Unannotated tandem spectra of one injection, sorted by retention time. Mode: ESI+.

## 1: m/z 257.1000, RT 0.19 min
strong (>30%): 140.0432
medium (5-30%): 96.0610 114.0690 138.0314 141.0432 158.0340 176.0481 190.0616

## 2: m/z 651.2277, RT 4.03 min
strong (>30%): 337.1044
medium (5-30%): 84.0565 130.0631 145.8154 159.0979 173.0195 173.1293 183.1222 187.1331 219.0867 223.1896 259.9726 284.1305 326.1702 341.0810 343.2320 365.1367 389.0352 389.1841 436.3223 490.8025 575.3531

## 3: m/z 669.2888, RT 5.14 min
strong (>30%): 283.0205 390.0311
medium (5-30%): 210.8941 225.0883 242.1484 281.8533 284.0179 285.0225 319.2286 335.1742 337.1060 337.6608 372.0202 380.0968 383.1490 383.1918 391.0359 431.2383 509.1587 520.2797 546.0177 669.2958

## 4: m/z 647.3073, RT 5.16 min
strong (>30%): 262.2535 335.1823 350.0409 368.0515
medium (5-30%): 94.0645 109.0072 126.0319 252.0651 263.2615 270.0740 280.2626 332.0316 336.1889 337.1059 351.0449 368.1360 369.0583
weak (<5%): 245.2271 264.2606 303.0018 370.0572 645.4050

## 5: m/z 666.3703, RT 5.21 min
strong (>30%): 390.0343
medium (5-30%): 91.0373 104.1132 121.1034 159.1155 170.9679 209.2404 233.1935 241.0701 267.1561 283.0196 284.0167 310.0718 325.2399 328.1406 337.1071 390.0985 391.0436 398.1132 463.1428 541.2764 543.2993

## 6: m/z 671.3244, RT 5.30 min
strong (>30%): 671.3262
medium (5-30%): 86.0953 109.1063 133.1276 145.1049 173.1423 214.0260 238.9695 259.1781 283.0211 299.2054 344.0977 365.1047 372.0197 374.0979 390.0366 422.8662 509.2699 515.0510 570.2384 572.2558 606.1700

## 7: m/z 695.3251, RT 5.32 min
strong (>30%): 695.3244
medium (5-30%): 104.1212 145.0530 145.1081 251.0978 258.0881 259.2231 281.1728 292.1711 305.8680 337.1178 351.8401 356.6514 363.2209 402.1846 494.8401 496.3237 533.2665 542.2986 556.7390 572.2341 679.8228

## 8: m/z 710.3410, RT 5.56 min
strong (>30%): 547.2864 710.3413
medium (5-30%): 80.9474 142.0023 173.0403 219.0335 235.0950 244.0977 289.1514 291.0609 337.1033 340.2588 343.1432 411.9096 426.2452 464.2079 483.0164 548.3215 564.3108 577.1467 579.0729 617.9133

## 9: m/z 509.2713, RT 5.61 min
strong (>30%): 509.2719
medium (5-30%): 50.0171 111.0983 119.0834 139.0311 150.8313 156.0338 181.1263 185.0424 192.1396 195.0076 219.1484 234.0662 251.2427 254.0865 260.9895 270.0031 332.8527 345.0351 361.2271 381.0546 407.0588

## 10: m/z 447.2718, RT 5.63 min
strong (>30%): 235.1302
medium (5-30%): 94.0683 121.0656 136.0913 141.9954 175.1124 182.1900 214.1512 224.1320 225.0793 235.1821 236.1368 238.1561 253.1329 254.1448 265.0904 288.9489 319.9180 369.1054 375.2102 377.1263 403.1980

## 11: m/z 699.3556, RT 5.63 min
strong (>30%): 699.3578
weak (<5%): 83.0862 108.9881 135.1192 140.0432 149.0957 149.1370 202.1617 242.9936 245.2235 261.2340 284.1506 321.0710 321.2455 336.2596 354.2599 357.2112 358.1775 391.2418 537.3036 537.3554 615.0415

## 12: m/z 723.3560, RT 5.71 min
strong (>30%): 723.3536
medium (5-30%): 135.1074 163.0637 184.1187 187.1493 268.2212 286.2249 289.1368 293.1707 293.7360 311.1609 359.1859 370.1598 382.9074 413.0562 421.1838 489.3631 544.2072 562.3010 564.2401 720.4725
weak (<5%): 149.1320

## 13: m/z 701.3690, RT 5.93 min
strong (>30%): 701.3701
medium (5-30%): 133.0679 276.9222 337.1088 359.1512 384.1842 539.3241 540.3202 641.3451 699.3705
weak (<5%): 104.1130 121.0829 147.1215 211.1594 245.2729 347.1173 379.2867 390.9188 423.2094 516.2989 559.1188 697.6736

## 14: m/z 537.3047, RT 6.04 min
strong (>30%): 537.3061
medium (5-30%): 95.0832 104.1083 109.1043 137.1321 140.1467 147.1169 159.1180 174.0984 185.1155 210.0808 252.9123 327.0970 335.1960 337.1240 339.2954 387.1906 393.0367 414.0550 439.1878 479.1278 535.2900

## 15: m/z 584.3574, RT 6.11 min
strong (>30%): 525.2847 526.2874
medium (5-30%): 367.1969 481.2544 525.3459 527.2917
weak (<5%): 86.0992 105.1075 132.1011 199.0957 285.0564 336.9857 337.2230 371.2628 383.7840 425.2668 426.2683 482.2636 525.2206 527.8981 544.3652 584.3573

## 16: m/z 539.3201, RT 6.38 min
strong (>30%): 539.3187
medium (5-30%): 97.0412 104.1084 122.8944 133.1005 140.0691 167.0837 171.1213 173.1738 215.9995 264.1301 269.2251 303.2249 305.2590 324.9759 409.6660 421.2159 433.2593 438.3052 451.2083 459.2495 469.2157

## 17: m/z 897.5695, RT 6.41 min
strong (>30%): 460.2817 461.2824
medium (5-30%): 105.1134 145.9977 399.2228 416.6839 417.2365 418.2423 438.3041 459.6750 462.2927 501.2144 512.3027 515.3262 518.3128 519.3165 520.3608 527.2303 533.1118 568.3253 569.3558 867.4833

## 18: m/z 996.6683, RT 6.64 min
strong (>30%): 504.3407
medium (5-30%): 104.1074 105.1102 128.9589 133.0908 191.1130 307.2250 388.1763 402.2838 443.2456 445.2750 482.3645 503.9680 504.2760 505.3441 505.4417 589.3398 595.3339 602.9632 608.7514 635.2380 719.3611

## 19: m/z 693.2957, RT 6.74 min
strong (>30%): 286.9939 513.2340 693.2937
medium (5-30%): 95.0890 104.1091 123.1148 184.0837 213.0094 268.9817 287.8315 304.9857 349.2238 351.2438 371.1588 373.2313 379.1865 436.2391 488.3403 489.3413 513.0457 514.2354 514.2936

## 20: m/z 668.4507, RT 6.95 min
strong (>30%): 184.0747
medium (5-30%): 124.9990 175.1755 186.0809 221.1216 305.1373 337.1112 338.1083 339.2856 353.2997 371.2564 389.2658 389.3136 395.0847 445.1736 495.2693 497.0582 509.3203 512.1729 552.3064 618.4022 618.4345

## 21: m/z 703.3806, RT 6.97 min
strong (>30%): 337.1057 371.2549
medium (5-30%): 81.0370 85.1022 113.0575 133.0852 178.1159 184.0763 194.1165 255.0619 335.1414 337.1567 338.1081 339.1181 353.1389 353.1927 355.2197 375.2501 387.1985 389.2668 390.2638 668.4017

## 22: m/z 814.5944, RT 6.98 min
strong (>30%): 349.2743
medium (5-30%): 350.2774 466.3279 467.3330
weak (<5%): 293.2105 351.2808 411.2553 445.2676 468.3345

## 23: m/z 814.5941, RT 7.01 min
strong (>30%): 349.2732
medium (5-30%): 350.2775 351.2818 445.2758 446.2674 448.3152 466.3272 467.3287 488.3055
weak (<5%): 214.8845 286.1036 289.2526 294.3176 295.2025 308.7948 343.3308 345.1786 353.2318 369.2498 427.2715 465.3033 485.3189

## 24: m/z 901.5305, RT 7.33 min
strong (>30%): 518.4932 532.3738
medium (5-30%): 104.1080 201.1678 249.1108 263.2662 341.3134 366.0335 384.0500 438.2089 473.3036 500.4873 510.3968 519.4944 520.4943 521.4904 525.9941 531.3673 532.2905 533.3724 534.3694 627.0784

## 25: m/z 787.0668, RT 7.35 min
strong (>30%): 532.3755 533.3757
medium (5-30%): 104.1071 439.8339 473.3011 530.3583 532.4359 534.3729 600.3266
weak (<5%): 140.0690 168.0925 184.0754 275.1920 465.3442 471.2780 474.3000 506.5158 529.2549 532.5114 533.3177 561.1475 656.3132

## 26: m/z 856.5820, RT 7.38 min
strong (>30%): 473.3000 532.3732 533.3770
medium (5-30%): 86.0978 104.1092 205.1631 269.1337 324.1845 335.0652 349.2835 356.2576 381.1712 438.1223 451.2567 461.2966 496.2831 528.1946 530.3506 534.3851 536.4499 554.3726 561.1664

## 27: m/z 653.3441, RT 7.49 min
strong (>30%): 337.1047 653.3396
medium (5-30%): 164.1213 184.0755 196.1361 211.1566 243.1452 271.1483 280.1968 293.1571 315.2064 321.1703 395.1001 531.3371 532.3791 575.3150 576.3130 593.3207 594.3211 609.3536 635.3337 636.3351

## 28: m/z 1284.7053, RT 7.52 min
strong (>30%): 653.3448 654.3505
medium (5-30%): 553.3332 554.3332 555.3395 655.3525
weak (<5%): 123.0486 127.1146 147.0179 156.0437 225.1602 250.1316 297.2590 309.1131 363.2359 388.2433 517.3454 532.3787 593.1491 632.3649 669.3035 684.4380

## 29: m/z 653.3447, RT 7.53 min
strong (>30%): 337.1063 653.3451
medium (5-30%): 133.1007 157.0983 199.1542 207.1264 233.1296 237.1577 281.1493 327.2227 336.1900 338.1143 379.2057 518.2726 549.3387 553.3375 575.3125 576.3290 593.3285 594.3385 635.3236 636.3417

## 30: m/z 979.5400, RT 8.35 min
strong (>30%): 360.2598 979.5458
medium (5-30%): 97.0314 129.0720 147.1168 156.0736 163.1450 191.1682 199.1488 201.1601 229.1985 257.1903 258.1928 275.1919 282.1971 285.2220 307.2011 331.2290 331.2843 332.2372 426.2908 716.4702

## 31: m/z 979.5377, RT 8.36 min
strong (>30%): 979.5443
medium (5-30%): 91.0544 127.0430 131.0875 163.0004 171.0589 171.1109 185.1354 238.1684 239.1818 331.2294 332.2288 359.2562 360.2576 361.2669 365.1139 437.0410 452.9791 498.0291 533.6771 632.9916 925.5248

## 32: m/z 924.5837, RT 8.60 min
strong (>30%): 922.0107
medium (5-30%): 164.9297 178.1292 291.1731 320.9818 323.1901 348.8190 349.8258 349.9374 362.9709 426.2948 443.7695 460.8268 473.1074 474.3448 620.3967 673.4371 677.9946 753.7245 920.8739 922.1390 923.0178

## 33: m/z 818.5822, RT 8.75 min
strong (>30%): 184.0738
medium (5-30%): 104.1091 120.0704 185.0741 198.8600 200.9623 272.7967 341.3014 347.3874 349.2834 387.0891 408.7693 410.8498 442.8197 445.2491 658.8160 662.0446 676.7533 687.4739 798.5494 800.5560 818.5782

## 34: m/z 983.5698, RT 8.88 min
strong (>30%): 335.2626 336.2606 983.5759
medium (5-30%): 109.1044 159.1130 163.0613 191.9689 201.1649 212.1401 240.0003 242.8511 264.2367 267.2124 268.2082 337.2683 338.2887 359.2617 360.2559 367.2060 763.4756 936.0712 945.8823

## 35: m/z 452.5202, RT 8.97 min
strong (>30%): 452.5148
medium (5-30%): 80.9493 104.0077 109.1106 177.0590 184.9776 186.2315 188.1461 204.0456 217.0818 217.1345 228.2791 229.0993 229.1565 233.2034 250.1759 264.2755 277.0947 312.3335 326.9030 355.0055 403.7171

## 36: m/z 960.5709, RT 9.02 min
strong (>30%): 335.2575 960.5739
medium (5-30%): 107.1100 140.0739 163.0614 176.1161 216.9209 233.0245 246.0493 254.1945 283.1198 336.2615 414.2715 432.0523 515.9141 563.6464 605.9950 645.4560 663.8159 757.7474 843.0292 853.4733

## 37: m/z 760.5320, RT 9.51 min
strong (>30%): 760.5312
medium (5-30%): 128.9544 165.1108 168.0381 168.0896 185.0611 223.0616 277.0049 278.8043 310.8278 311.8414 338.2998 346.7760 357.9286 359.7775 396.1635 416.9516 461.2488 558.1135 625.6803 675.4342 741.5001

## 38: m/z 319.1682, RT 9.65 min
strong (>30%): 213.1127 319.1655
medium (5-30%): 109.0815 120.0464 133.1025 174.0984 179.0723 208.0860 211.1048 212.1127 217.1052 223.1005 236.1083 237.1119 238.0181 238.1116 245.2235 251.8544 278.1487 281.1696 302.1354 304.1463

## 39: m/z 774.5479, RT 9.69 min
strong (>30%): 774.5477
medium (5-30%): 45.0481 89.0586 95.0871 171.9962 183.0981 200.9539 247.9830 262.2613 266.1142 341.2060 361.2992 365.1596 371.1974 374.2753 452.9116 461.1515 478.8714 527.7836 648.4539 662.6995 772.5599

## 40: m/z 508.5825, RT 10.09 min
strong (>30%): 508.5818
medium (5-30%): 82.9448 133.0841 138.9093 140.9998 147.0083 161.1403 163.9458 166.1035 172.0586 176.0673 184.8910 189.0113 196.1028 242.2813 250.1600 270.3187 284.3398 296.1635 470.9782 482.2612 505.3363

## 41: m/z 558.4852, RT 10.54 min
strong (>30%): 558.4874
medium (5-30%): 89.0605 108.0874 158.9602 163.0589 192.1371 208.8927 223.0740 226.0558 227.0371 229.0934 230.0904 250.1383 276.0436 288.9525 300.8483 325.9300 353.1878 371.1605 391.0140 423.1041 442.2952

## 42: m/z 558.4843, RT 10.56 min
strong (>30%): 558.4847
medium (5-30%): 90.9801 162.9948 168.0378 171.1728 191.0385 194.9848 200.0384 206.0330 217.0430 219.1743 226.9539 233.0357 243.9854 253.1582 260.1353 279.1524 310.2843 337.1559 345.2336 470.3603 556.5030

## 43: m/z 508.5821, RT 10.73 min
strong (>30%): 508.5786
medium (5-30%): 85.0967 132.0817 136.0403 147.0807 191.0309 206.8921 207.9026 210.0808 227.1868 248.1552 256.1058 270.9710 284.1071 318.7884 338.1066 338.3479 348.9046 354.0249 372.1746 452.3195 470.3790

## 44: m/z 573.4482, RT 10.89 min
strong (>30%): 573.4519
medium (5-30%): 104.0138 111.0796 121.1051 124.0541 135.1168 162.0501 163.0020 183.1035 183.1331 189.0169 196.1308 216.9208 232.9030 235.0619 239.1204 263.0361 311.2771 339.1382 353.1877 456.2556 515.4127

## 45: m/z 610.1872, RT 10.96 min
strong (>30%): 239.0972 285.0087 299.0626 355.0718 356.0725
medium (5-30%): 149.0455 149.0695 153.0542 167.0556 221.0859 222.0822 240.0984 267.0044 267.9959 281.0531 287.0043 300.0650 357.0679 373.0936 415.0354 418.9973 489.0634

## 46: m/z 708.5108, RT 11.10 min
strong (>30%): 495.2646 551.3271 552.3366 607.3887 608.3932 663.4529
medium (5-30%): 80.9527 148.9377 177.0163 206.9011 276.8824 311.1291 375.2133 439.2061 440.2166 446.2344 496.2685 552.4688 553.3336 637.5597 664.4562 665.4716

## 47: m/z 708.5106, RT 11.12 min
strong (>30%): 495.2663 551.3268 607.3871 608.3962 663.4543 664.4561
medium (5-30%): 123.1213 187.0242 216.9263 261.8538 277.0281 324.9002 325.9903 326.7409 365.1324 424.2120 496.2730 552.3260 580.4225 609.4056 665.4762 705.5189

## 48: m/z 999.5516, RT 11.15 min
strong (>30%): 337.1047
medium (5-30%): 104.0098 169.0319 218.9250 227.0849 234.0393 260.0143 288.9625 322.8080 336.2305 338.1072 342.9007 393.9319 420.8172 431.3334 432.2049 443.2297 460.8356 520.1075 548.7943 685.4327 687.4269

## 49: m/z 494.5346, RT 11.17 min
strong (>30%): 494.5312
medium (5-30%): 80.9495 82.9469 95.0485 104.0096 130.1268 137.0580 158.9629 162.9982 192.0685 216.9270 230.0787 234.0272 242.2417 246.8547 253.0492 270.8635 348.1445 350.9445 365.1945 413.3269 463.5202

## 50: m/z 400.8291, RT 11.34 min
strong (>30%): 399.2128 399.3103
medium (5-30%): 82.9477 156.1510 178.1164 198.8602 205.0638 215.0383 216.9258 233.0279 233.9574 239.0287 241.0150 244.8413 254.8228 283.2853 295.8291 306.9928 310.1214 345.1431 355.2198 383.3017

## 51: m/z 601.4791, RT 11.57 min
strong (>30%): 601.4799
medium (5-30%): 53.9141 90.9790 104.0076 111.0458 122.9868 137.0575 165.9267 196.0080 196.9721 204.9179 216.9468 226.9551 236.0927 241.2210 273.1082 278.2238 305.2042 306.2051 337.1043 476.8891 599.4675

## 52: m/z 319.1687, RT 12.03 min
strong (>30%): 319.1684
medium (5-30%): 122.0457 134.0795 135.0987 145.0751 148.0737 168.0647 197.0973 201.0672 212.9261 213.1133 220.1037 236.1122 238.1079 248.0934 258.0636 260.1402 262.1285 263.1257 298.0525 303.1671 317.1093

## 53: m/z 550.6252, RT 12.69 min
strong (>30%): 550.6232
medium (5-30%): 90.9812 118.0268 132.9897 162.0470 162.9970 171.9981 176.9764 193.9895 243.9294 254.2409 294.0863 312.3218 313.1725 318.8759 389.9792 426.1334 481.2606 485.3465 508.5317 509.5421 547.3469

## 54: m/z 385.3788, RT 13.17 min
strong (>30%): 324.3257
medium (5-30%): 83.0859 107.0910 119.1199 123.0880 147.0898 193.1543 243.1321 249.9643 252.1344 255.1704 266.2494 270.1133 297.2537 299.1736 303.0784 319.1280 324.0222 325.3306 325.3761 326.3320 383.2566

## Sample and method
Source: Porites
Acquired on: maXis
Study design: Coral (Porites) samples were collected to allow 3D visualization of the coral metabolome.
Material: coral tissue
Data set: 3D Coral Metabolomics
